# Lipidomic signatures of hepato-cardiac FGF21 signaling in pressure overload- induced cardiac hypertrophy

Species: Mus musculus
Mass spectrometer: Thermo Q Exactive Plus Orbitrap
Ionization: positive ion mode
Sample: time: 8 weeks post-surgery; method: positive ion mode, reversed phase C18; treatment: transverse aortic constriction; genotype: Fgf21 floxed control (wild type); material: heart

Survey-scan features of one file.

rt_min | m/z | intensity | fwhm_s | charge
2.75 | 268.238 | 4.5e5 | 55 | -
2.75 | 178.108 | 4.4e5 | 115 | -
2.75 | 284.197 | 4.3e5 | 13 | -
2.75 | 272.212 | 4.3e5 | 24 | -
2.75 | 259.165 | 4.2e5 | 34 | -
2.75 | 198.197 | 4.0e5 | 32 | -
2.78 | 216.171 | 8.0e5 | 9 | -
2.78 | 254.150 | 6.5e5 | 220 | -
2.78 | 267.229 | 6.4e5 | 125 | -
2.78 | 202.119 | 6.4e5 | 249 | -
2.78 | 170.129 | 5.3e5 | 121 | -
2.78 | 321.254 | 5.2e5 | 127 | -
2.78 | 224.187 | 5.2e5 | 43 | -
2.78 | 162.112 | 5.1e5 | 44 | -
2.78 | 265.166 | 5.0e5 | 34 | -
2.78 | 228.134 | 4.8e5 | 102 | -
2.78 | 211.156 | 4.8e5 | 55 | -
2.78 | 187.108 | 4.7e5 | 136 | -
2.78 | 256.166 | 4.6e5 | 34 | -
2.78 | 262.155 | 4.6e5 | 154 | -
2.78 | 245.176 | 4.5e5 | 55 | -
2.78 | 238.180 | 4.4e5 | 32 | -
2.78 | 319.249 | 4.3e5 | 88 | -
2.78 | 279.182 | 4.2e5 | 87 | -
2.78 | 310.212 | 4.2e5 | 10 | -
2.78 | 193.097 | 4.2e5 | 17 | -
2.78 | 280.221 | 4.1e5 | 45 | -
2.78 | 262.203 | 3.9e5 | 13 | -
2.78 | 181.153 | 3.8e5 | 19 | -
2.78 | 157.097 | 3.7e5 | 40 | -
3.00 | 160.097 | 3.6e5 | 25 | -
3.09 | 170.137 | 4.7e5 | 62 | -
3.09 | 263.195 | 4.0e5 | 157 | -
3.13 | 162.112 | 6.0e5 | 73 | -
3.13 | 543.384 | 4.7e5 | 92 | -
3.13 | 880.621 | 4.3e5 | 9 | -
3.13 | 272.197 | 3.9e5 | 11 | -
3.18 | 749.546 | 4.7e5 | 21 | -
3.22 | 186.128 | 3.9e5 | 11 | -
3.25 | 702.623 | 5.7e5 | 81 | -
3.25 | 163.087 | 4.6e5 | 51 | -
3.25 | 211.155 | 3.9e5 | 15 | -
3.28 | 557.399 | 7.3e5 | 155 | -
3.28 | 331.249 | 5.4e5 | 85 | -
3.28 | 682.655 | 5.4e5 | 54 | -
3.28 | 285.334 | 4.7e5 | 49 | -
3.28 | 661.493 | 4.6e5 | 40 | -
3.28 | 705.520 | 4.4e5 | 32 | -
3.28 | 221.201 | 3.5e5 | 23 | -
3.31 | 307.202 | 4.5e5 | 210 | -
3.31 | 202.180 | 3.5e5 | 22 | -
3.34 | 265.210 | 4.6e5 | 30 | -
3.34 | 224.187 | 4.4e5 | 32 | -
3.34 | 152.071 | 3.9e5 | 51 | -
3.50 | 186.128 | 4.6e5 | 36 | -
3.50 | 817.724 | 4.3e5 | 54 | -
3.53 | 320.281 | 4.6e5 | 19 | -
3.59 | 281.222 | 5.4e5 | 143 | -
3.59 | 163.087 | 4.7e5 | 69 | -
3.63 | 681.651 | 9.2e5 | 73 | -
3.63 | 210.124 | 3.5e5 | 14 | -
3.66 | 285.237 | 5.7e5 | 296 | -
3.66 | 256.191 | 5.3e5 | 199 | -
3.66 | 157.097 | 4.4e5 | 28 | -
3.66 | 230.186 | 4.4e5 | 88 | -
3.66 | 283.238 | 4.2e5 | 145 | -
3.66 | 280.238 | 4.1e5 | 23 | -
3.66 | 310.224 | 4.1e5 | 17 | -
3.69 | 317.234 | 4.7e5 | 87 | -
3.69 | 193.097 | 4.4e5 | 71 | -
3.69 | 245.176 | 3.9e5 | 27 | -
3.69 | 187.108 | 3.8e5 | 27 | -
3.72 | 331.249 | 4.2e5 | 11 | -
3.72 | 158.137 | 4.0e5 | 15 | -
3.78 | 268.238 | 4.8e5 | 82 | -
3.78 | 236.140 | 4.0e5 | 50 | -
3.91 | 340.394 | 5.8e5 | 107 | -
3.91 | 236.212 | 4.4e5 | 143 | -
3.91 | 238.180 | 3.8e5 | 24 | -
3.94 | 283.202 | 4.9e5 | 279 | -
3.94 | 181.145 | 4.8e5 | 75 | -
3.94 | 307.249 | 4.7e5 | 133 | -
3.94 | 223.156 | 4.5e5 | 99 | -
3.94 | 272.212 | 4.0e5 | 23 | -
3.94 | 216.171 | 3.6e5 | 24 | -
3.97 | 275.175 | 5.0e5 | 130 | -
3.97 | 159.121 | 4.1e5 | 15 | -
3.97 | 262.203 | 4.1e5 | 38 | -
3.97 | 152.071 | 4.1e5 | 23 | -
4.00 | 222.168 | 8.1e5 | 13 | -
4.00 | 162.112 | 5.8e5 | 49 | -
4.03 | 262.199 | 5.0e5 | 247 | -
4.03 | 259.165 | 4.2e5 | 24 | -
4.03 | 749.546 | 3.7e5 | 15 | -
4.06 | 279.182 | 4.3e5 | 28 | -
4.06 | 193.161 | 4.3e5 | 21 | -
4.06 | 295.260 | 3.7e5 | 30 | -
4.09 | 293.186 | 4.6e5 | 221 | -
4.09 | 243.186 | 4.5e5 | 96 | -
4.09 | 283.238 | 4.5e5 | 65 | -
4.12 | 317.234 | 4.8e5 | 43 | -
4.12 | 338.342 | 4.1e5 | 22 | -
4.12 | 285.334 | 3.8e5 | 21 | -
4.22 | 170.137 | 4.8e5 | 24 | -
4.22 | 228.150 | 4.3e5 | 24 | -
4.22 | 198.197 | 4.0e5 | 25 | -
4.25 | 228.134 | 3.8e5 | 9 | -
4.28 | 193.153 | 4.2e5 | 26 | -
4.31 | 186.128 | 4.3e5 | 25 | -
4.34 | 236.212 | 4.2e5 | 22 | -
4.34 | 193.161 | 3.8e5 | 22 | -
4.37 | 224.187 | 4.9e5 | 74 | -
4.40 | 310.212 | 4.4e5 | 28 | -
4.40 | 263.195 | 4.1e5 | 30 | -
4.43 | 319.261 | 4.0e5 | 28 | -
4.47 | 319.249 | 4.1e5 | 45 | -
4.50 | 162.112 | 5.9e5 | 41 | -
4.50 | 236.140 | 4.4e5 | 30 | -
4.56 | 338.342 | 4.5e5 | 9 | -
4.56 | 331.249 | 4.4e5 | 56 | -
4.56 | 284.197 | 3.9e5 | 34 | -
4.59 | 296.233 | 5.8e5 | 305 | -
4.59 | 617.467 | 4.2e5 | 41 | -
4.62 | 178.086 | 4.5e5 | 148 | -
4.65 | 279.182 | 4.4e5 | 13 | -
4.65 | 211.156 | 4.0e5 | 13 | -
4.68 | 241.166 | 4.3e5 | 22 | -
4.72 | 268.238 | 4.4e5 | 17 | -
4.72 | 256.166 | 4.1e5 | 24 | -
4.72 | 228.150 | 4.0e5 | 14 | -
4.72 | 209.201 | 4.0e5 | 27 | -
4.75 | 340.394 | 4.8e5 | 128 | -
4.75 | 304.202 | 4.7e5 | 161 | -
4.75 | 307.249 | 4.3e5 | 69 | -
4.75 | 187.108 | 4.3e5 | 45 | -
4.78 | 826.537 | 7.4e5 | 8 | -
4.78 | 228.134 | 3.7e5 | 28 | -
4.78 | 216.171 | 3.6e5 | 17 | -
4.81 | 186.128 | 4.8e5 | 15 | -
4.81 | 705.520 | 4.4e5 | 80 | -
4.81 | 319.249 | 4.2e5 | 7 | -
4.84 | 754.539 | 9.1e5 | 9 | -
4.84 | 320.281 | 4.5e5 | 30 | -
4.96 | 868.527 | 4.4e5 | 10 | -
5.00 | 782.561 | 5.9e5 | 10 | -
5.06 | 320.245 | 5.3e5 | 260 | -
5.06 | 317.234 | 5.2e5 | 26 | -
5.09 | 304.238 | 6.0e5 | 256 | -
5.09 | 162.113 | 5.9e5 | 40 | -
5.09 | 244.202 | 5.3e5 | 53 | -
5.09 | 268.238 | 5.3e5 | 34 | -
5.09 | 178.108 | 5.1e5 | 128 | -
5.09 | 197.202 | 4.9e5 | 7 | -
5.09 | 749.547 | 4.2e5 | 32 | -
5.09 | 170.137 | 4.1e5 | 13 | -
5.09 | 186.128 | 4.1e5 | 13 | -
5.12 | 236.212 | 4.7e5 | 15 | -
5.12 | 282.218 | 3.9e5 | 13 | -
5.18 | 302.223 | 5.6e5 | 235 | -
5.18 | 321.254 | 5.0e5 | 62 | -
5.18 | 262.155 | 4.8e5 | 23 | -
5.18 | 279.182 | 4.8e5 | 13 | -
5.18 | 152.071 | 4.6e5 | 49 | -
5.18 | 224.187 | 3.9e5 | 15 | -
5.21 | 223.155 | 5.4e5 | 40 | -
5.21 | 228.150 | 4.2e5 | 21 | -
5.25 | 800.726 | 8.6e5 | 40 | -
5.28 | 212.148 | 4.5e5 | 22 | -
5.31 | 245.194 | 4.3e5 | 9 | -
5.34 | 157.170 | 5.7e5 | 43 | -
5.34 | 300.207 | 5.7e5 | 53 | -
5.34 | 162.112 | 5.2e5 | 28 | -
5.38 | 291.254 | 5.5e5 | 34 | -
5.38 | 293.197 | 4.5e5 | 43 | -
5.38 | 262.200 | 4.0e5 | 13 | -
5.38 | 319.261 | 3.8e5 | 19 | -
5.40 | 188.165 | 3.9e5 | 30 | -
5.43 | 778.538 | 6.6e5 | 7 | -
5.43 | 307.213 | 4.4e5 | 7 | -
5.49 | 170.137 | 4.5e5 | 25 | -
5.49 | 262.155 | 4.1e5 | 11 | -
5.53 | 216.150 | 4.9e5 | 71 | -
5.53 | 290.186 | 4.6e5 | 43 | -
5.56 | 228.179 | 5.5e5 | 105 | -
5.56 | 304.238 | 5.0e5 | 59 | -
5.56 | 331.249 | 3.8e5 | 15 | -
5.59 | 792.570 | 6.4e5 | 45 | -
5.59 | 836.595 | 6.3e5 | 309 | -
5.59 | 282.218 | 5.2e5 | 28 | -
5.59 | 317.234 | 5.1e5 | 22 | -
5.59 | 285.181 | 4.9e5 | 60 | -
5.59 | 321.276 | 4.8e5 | 174 | -
5.62 | 279.237 | 5.5e5 | 319 | -
5.62 | 238.107 | 5.0e5 | 292 | -
5.62 | 253.210 | 4.9e5 | 273 | -
5.62 | 293.186 | 4.5e5 | 11 | -
5.62 | 202.180 | 4.2e5 | 30 | -
5.66 | 162.113 | 6.3e5 | 21 | -
5.66 | 309.217 | 4.9e5 | 25 | -
5.66 | 252.182 | 4.8e5 | 47 | -
5.66 | 236.212 | 4.0e5 | 24 | -
5.69 | 293.245 | 4.8e5 | 195 | -
5.69 | 281.222 | 4.6e5 | 74 | -
5.69 | 661.494 | 4.4e5 | 102 | -
5.69 | 159.121 | 4.0e5 | 29 | -
5.71 | 222.168 | 6.9e5 | 19 | -
5.84 | 201.764 | 7.4e5 | 8 | -
5.88 | 764.558 | 7.5e5 | 10 | -
5.91 | 864.624 | 7.2e5 | 17 | -
5.94 | 385.274 | 5.6e5 | 13 | -
5.94 | 1041.739 | 4.4e5 | 12 | -
5.97 | 1027.723 | 6.0e5 | 17 | 1
5.97 | 262.155 | 3.9e5 | 9 | -
6.00 | 152.144 | 4.1e5 | 9 | -
6.07 | 162.112 | 5.1e5 | 41 | -
6.07 | 159.092 | 4.8e5 | 21 | -
6.07 | 304.202 | 4.7e5 | 15 | -
6.07 | 320.281 | 4.5e5 | 15 | -
6.07 | 302.223 | 4.5e5 | 15 | -
6.07 | 290.186 | 4.1e5 | 23 | -
6.10 | 200.184 | 4.1e5 | 33 | -
6.13 | 242.206 | 6.4e5 | 23 | -
6.13 | 283.213 | 5.3e5 | 23 | -
6.13 | 238.144 | 5.1e5 | 16 | -
6.13 | 183.121 | 5.1e5 | 21 | -
6.13 | 320.245 | 5.0e5 | 55 | -
6.13 | 223.155 | 4.7e5 | 21 | -
6.13 | 244.202 | 4.3e5 | 14 | -
6.13 | 275.175 | 4.3e5 | 8 | -
6.13 | 283.202 | 4.2e5 | 19 | -
6.13 | 209.176 | 4.2e5 | 19 | -
6.13 | 253.239 | 4.0e5 | 21 | -
6.16 | 800.726 | 9.6e5 | 35 | -
6.16 | 266.198 | 6.7e5 | 35 | -
6.16 | 230.150 | 6.6e5 | 22 | -
6.16 | 793.722 | 6.3e5 | 10 | -
6.16 | 283.165 | 5.7e5 | 39 | -
6.16 | 225.123 | 5.6e5 | 25 | -
6.16 | 276.171 | 5.1e5 | 99 | -
6.16 | 255.181 | 4.5e5 | 26 | -
6.16 | 280.166 | 4.4e5 | 19 | -
6.16 | 279.181 | 4.2e5 | 16 | -
6.16 | 275.187 | 4.1e5 | 21 | -
6.16 | 261.215 | 4.0e5 | 8 | -
6.20 | 911.577 | 9.9e5 | 18 | 1
6.20 | 685.625 | 9.4e5 | 64 | -
6.20 | 786.504 | 8.2e5 | 12 | -
6.20 | 792.716 | 7.4e5 | 12 | -
6.20 | 338.342 | 4.9e5 | 31 | -
6.26 | 924.649 | 4.1e5 | 21 | -
6.33 | 804.553 | 6.3e5 | 12 | -
6.36 | 768.591 | 7.6e5 | 18 | -
6.36 | 702.624 | 4.2e5 | 23 | -
6.39 | 243.186 | 4.1e5 | 31 | -
6.43 | 742.576 | 7.7e5 | 16 | -
6.43 | 183.157 | 4.0e5 | 39 | -
6.46 | 218.154 | 5.0e5 | 54 | -
6.55 | 979.724 | 5.6e5 | 9 | -
6.58 | 985.734 | 5.3e5 | 9 | -
6.68 | 801.727 | 4.5e5 | 23 | -
6.68 | 300.207 | 3.5e5 | 8 | -
6.81 | 238.144 | 5.6e5 | 74 | -
6.81 | 152.144 | 5.1e5 | 41 | -
6.81 | 249.179 | 4.5e5 | 31 | -
6.81 | 200.184 | 4.5e5 | 13 | -
6.81 | 236.212 | 4.0e5 | 13 | -
6.84 | 262.200 | 4.7e5 | 17 | -
6.84 | 213.168 | 4.3e5 | 39 | -
6.84 | 282.217 | 4.0e5 | 37 | -
6.84 | 161.116 | 3.9e5 | 11 | -
6.87 | 183.121 | 5.3e5 | 56 | -
6.87 | 261.242 | 4.9e5 | 69 | -
6.87 | 154.142 | 4.9e5 | 65 | -
6.87 | 218.154 | 4.1e5 | 13 | -
6.90 | 625.520 | 6.5e5 | 7 | -
6.90 | 208.170 | 5.4e5 | 65 | -
6.90 | 208.153 | 5.2e5 | 11 | -
6.90 | 170.165 | 4.7e5 | 38 | -
6.94 | 275.187 | 5.2e5 | 15 | -
6.94 | 185.201 | 5.0e5 | 15 | -
6.94 | 275.212 | 4.8e5 | 31 | -
6.94 | 180.113 | 4.6e5 | 39 | -
6.97 | 162.112 | 5.9e5 | 66 | -
6.97 | 322.213 | 4.4e5 | 11 | -
7.00 | 836.611 | 7.3e5 | 8 | -
7.00 | 320.245 | 5.0e5 | 15 | -
7.03 | 817.724 | 6.3e5 | 17 | -
7.03 | 269.176 | 5.1e5 | 104 | -
7.07 | 236.187 | 8.0e5 | 103 | -
7.10 | 219.169 | 9.9e5 | 105 | -
7.10 | 244.202 | 5.9e5 | 57 | -
7.10 | 304.202 | 4.1e5 | 21 | -
7.13 | 308.244 | 8.6e5 | 63 | -
7.13 | 290.186 | 5.3e5 | 67 | -
7.16 | 229.191 | 1.0e6 | 61 | -
7.16 | 271.165 | 5.4e5 | 24 | -
7.16 | 241.166 | 4.9e5 | 19 | -
7.16 | 282.218 | 4.3e5 | 24 | -
7.19 | 893.639 | 9.6e5 | 11 | -
7.19 | 225.123 | 5.7e5 | 64 | -
7.22 | 193.145 | 5.5e5 | 39 | -
7.25 | 239.223 | 9.0e5 | 61 | -
7.25 | 941.660 | 7.6e5 | 8 | -
7.25 | 253.227 | 6.3e5 | 105 | -
7.25 | 800.725 | 5.7e5 | 23 | -
7.25 | 266.139 | 5.7e5 | 57 | -
7.25 | 216.150 | 5.4e5 | 67 | -
7.25 | 302.223 | 5.3e5 | 21 | -
7.25 | 300.207 | 5.2e5 | 25 | -
7.25 | 209.176 | 5.1e5 | 71 | -
7.28 | 264.171 | 9.6e5 | 63 | -
7.28 | 239.139 | 7.9e5 | 103 | -
7.28 | 230.150 | 7.2e5 | 47 | -
7.28 | 361.366 | 6.8e5 | 61 | -
7.28 | 320.233 | 6.4e5 | 57 | -
7.28 | 255.181 | 5.6e5 | 55 | -
7.28 | 170.165 | 5.3e5 | 67 | -
7.28 | 220.153 | 5.3e5 | 70 | -
7.28 | 321.254 | 5.3e5 | 23 | -
7.28 | 261.215 | 5.1e5 | 34 | -
7.28 | 236.212 | 4.9e5 | 13 | -
7.28 | 281.222 | 4.8e5 | 11 | -
7.28 | 162.103 | 4.7e5 | 17 | -
7.28 | 207.113 | 4.7e5 | 38 | -
7.28 | 320.281 | 4.3e5 | 21 | -
7.28 | 321.276 | 4.2e5 | 21 | -
7.32 | 261.160 | 8.9e5 | 61 | -
7.32 | 309.228 | 5.9e5 | 103 | -
7.32 | 185.201 | 5.3e5 | 23 | -
7.32 | 155.155 | 4.7e5 | 25 | -
7.32 | 213.124 | 4.6e5 | 34 | -
7.35 | 296.233 | 6.2e5 | 78 | -
7.35 | 269.197 | 5.8e5 | 65 | -
7.35 | 303.254 | 5.6e5 | 78 | -
7.35 | 283.213 | 5.6e5 | 76 | -
7.35 | 253.239 | 5.3e5 | 55 | -
7.35 | 162.091 | 4.7e5 | 32 | -
7.35 | 293.245 | 4.6e5 | 21 | -
7.38 | 814.560 | 8.0e5 | 19 | -
7.38 | 295.213 | 6.7e5 | 103 | -
7.38 | 280.166 | 5.3e5 | 28 | -
7.41 | 200.140 | 9.1e5 | 55 | -
7.41 | 258.181 | 7.2e5 | 61 | -
7.41 | 179.137 | 6.3e5 | 28 | -
7.41 | 161.116 | 5.2e5 | 30 | -
7.41 | 237.123 | 5.1e5 | 100 | -
7.41 | 293.197 | 4.7e5 | 36 | -
7.44 | 297.217 | 9.7e5 | 63 | -
7.44 | 191.140 | 9.0e5 | 65 | -
7.44 | 192.123 | 7.4e5 | 72 | -
7.44 | 201.139 | 6.5e5 | 168 | -
7.44 | 162.113 | 6.1e5 | 17 | -
7.44 | 314.223 | 5.9e5 | 57 | -
7.44 | 250.155 | 5.8e5 | 68 | -
7.44 | 309.217 | 5.7e5 | 15 | -
7.44 | 294.181 | 5.3e5 | 19 | -
7.44 | 275.212 | 5.2e5 | 26 | -
7.44 | 271.165 | 5.1e5 | 46 | -
7.44 | 209.184 | 4.8e5 | 51 | -
7.44 | 275.187 | 4.3e5 | 27 | -
7.47 | 160.076 | 6.7e5 | 76 | -
7.47 | 288.207 | 5.8e5 | 101 | -
7.47 | 279.237 | 5.5e5 | 49 | -
7.47 | 291.254 | 5.4e5 | 13 | -
7.47 | 322.213 | 5.3e5 | 58 | -
7.47 | 249.179 | 5.2e5 | 26 | -
7.47 | 792.571 | 5.1e5 | 9 | -
7.47 | 180.113 | 4.8e5 | 30 | -
7.47 | 304.238 | 4.6e5 | 21 | -
7.50 | 196.153 | 8.9e5 | 25 | -
7.50 | 225.171 | 7.6e5 | 101 | -
7.50 | 265.155 | 5.4e5 | 72 | -
7.50 | 163.087 | 5.1e5 | 27 | -
7.50 | 183.157 | 4.5e5 | 17 | -
7.50 | 197.202 | 4.4e5 | 25 | -
7.53 | 303.218 | 6.2e5 | 107 | -
7.53 | 157.170 | 5.7e5 | 78 | -
7.60 | 798.603 | 9.8e5 | 16 | -
7.60 | 820.625 | 8.5e5 | 8 | -
7.60 | 1069.771 | 5.4e5 | 12 | -
7.67 | 226.120 | 9.2e5 | 10 | -
7.67 | 166.063 | 7.8e5 | 8 | -
7.70 | 208.771 | 7.0e5 | 10 | -
7.73 | 685.626 | 4.5e5 | 10 | -
7.76 | 808.588 | 6.0e5 | 20 | -
7.76 | 1055.755 | 5.6e5 | 18 | -
7.76 | 1086.760 | 5.0e5 | 16 | -
7.80 | 1484.107 | 8.6e5 | 8 | 1
7.80 | 242.206 | 4.7e5 | 25 | -
7.80 | 892.655 | 3.9e5 | 20 | -
7.83 | 788.762 | 9.2e5 | 12 | -
7.86 | 806.607 | 8.4e5 | 10 | -
7.86 | 291.254 | 3.9e5 | 21 | -
7.90 | 267.218 | 1.0e6 | 31 | -
7.90 | 253.222 | 4.8e5 | 27 | -
7.90 | 173.129 | 4.7e5 | 31 | -
7.90 | 271.202 | 4.5e5 | 29 | -
7.90 | 309.217 | 4.0e5 | 14 | -
7.90 | 243.186 | 4.0e5 | 29 | -
7.90 | 320.245 | 3.9e5 | 29 | -
